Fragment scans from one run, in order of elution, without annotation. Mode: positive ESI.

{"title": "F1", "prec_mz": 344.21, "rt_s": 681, "peaks": {"134.937": 3, "164.924": 25, "266.205": 10, "267.111": 3, "280.968": 6, "298.165": 3, "298.988": 100, "305.968": 2, "309.186": 3, "326.024": 24, "327.117": 5}}

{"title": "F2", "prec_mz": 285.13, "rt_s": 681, "peaks": {"95.029": 10, "143.101": 20, "152.891": 7, "156.154": 13, "156.978": 66, "168.987": 91, "180.032": 20, "211.193": 8, "212.195": 18, "215.036": 8, "225.118": 14, "237.923": 7, "239.053": 14, "240.137": 15, "242.776": 26, "257.291": 9, "262.177": 20, "267.150": 100}}

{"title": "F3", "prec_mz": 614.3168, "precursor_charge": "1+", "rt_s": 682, "peaks": {"397.117": 19, "409.258": 18, "416.934": 23, "439.464": 33, "452.218": 33, "497.451": 20, "524.339": 78, "525.560": 37, "526.657": 32, "533.234": 28, "557.317": 32, "576.064": 32, "578.116": 100, "592.814": 50, "594.349": 35, "595.016": 22, "596.172": 23, "605.230": 59}}

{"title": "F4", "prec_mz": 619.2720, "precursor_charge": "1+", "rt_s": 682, "peaks": {"242.971": 27, "253.017": 7, "321.143": 100, "373.220": 12, "407.080": 4, "454.261": 4, "457.277": 11, "457.981": 5, "503.319": 4, "530.454": 15, "547.114": 8, "553.339": 5, "561.919": 6, "597.699": 12, "600.102": 6, "601.187": 24, "604.148": 5, "610.646": 7}}

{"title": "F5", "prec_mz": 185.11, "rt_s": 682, "peaks": {"94.859": 3, "96.940": 4, "121.014": 4, "122.985": 6, "124.957": 4, "139.055": 7, "140.896": 11, "142.976": 3, "143.961": 63, "149.090": 11, "152.955": 4, "156.952": 17, "167.045": 100, "173.060": 3}}

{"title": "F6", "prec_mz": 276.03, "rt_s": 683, "peaks": {"146.078": 5, "146.917": 6, "173.166": 9, "174.017": 5, "175.152": 8, "176.073": 27, "177.117": 9, "188.228": 5, "215.161": 22, "216.117": 16, "218.235": 8, "230.175": 5, "233.021": 5, "234.860": 100, "247.276": 11, "248.281": 7, "258.140": 47, "259.089": 17}}

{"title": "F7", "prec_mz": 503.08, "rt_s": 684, "peaks": {"157.169": 20, "212.994": 28, "267.084": 20, "321.148": 28, "323.260": 100, "348.997": 13, "375.003": 29, "377.352": 24, "421.145": 25, "442.482": 14, "446.682": 23, "449.067": 24, "449.692": 60, "467.242": 82, "471.146": 29, "472.741": 18, "484.690": 75, "485.284": 96}}

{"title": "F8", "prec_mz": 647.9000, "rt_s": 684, "peaks": {"263.131": 9, "367.944": 10, "375.135": 8, "443.193": 38, "444.107": 7, "474.908": 42, "509.369": 32, "516.362": 8, "519.046": 7, "543.370": 19, "589.155": 13, "593.189": 21, "602.887": 36, "611.806": 6, "613.402": 24, "629.192": 47, "630.365": 100, "640.530": 12}}

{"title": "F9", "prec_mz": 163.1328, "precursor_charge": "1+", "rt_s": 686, "peaks": {"88.927": 30, "89.878": 32, "100.931": 6, "101.948": 12, "106.944": 89, "107.905": 100, "145.987": 8}}

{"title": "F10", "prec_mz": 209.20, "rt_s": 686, "peaks": {"95.125": 2, "99.987": 3, "127.011": 83, "163.020": 2, "164.030": 3, "167.886": 4, "181.064": 2, "191.184": 11, "209.197": 100}}

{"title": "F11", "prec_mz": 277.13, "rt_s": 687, "peaks": {"142.080": 2, "144.931": 4, "169.080": 2, "173.079": 11, "178.998": 5, "180.895": 3, "191.021": 23, "205.141": 3, "213.081": 4, "231.099": 7, "235.278": 6, "235.917": 7, "241.247": 5, "245.169": 4, "247.271": 3, "256.037": 6, "258.299": 3, "258.977": 100}}

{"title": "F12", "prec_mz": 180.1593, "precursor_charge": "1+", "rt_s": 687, "peaks": {"120.834": 3, "122.935": 2, "125.053": 3, "135.078": 4, "139.055": 2, "148.996": 63, "159.822": 3, "162.987": 100, "164.015": 46}}

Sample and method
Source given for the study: sea water
MS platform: TSQ Vantage (Thermo Scientific)
Run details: setting: coastal bay, surface water; material: surface seawater; method: reverse phase LC, TSQ Vantage SRM, ESI
Study: MetaboLights MTBLS293 - GNPS Metabolites from surface seawater collected in Narragansett Bay
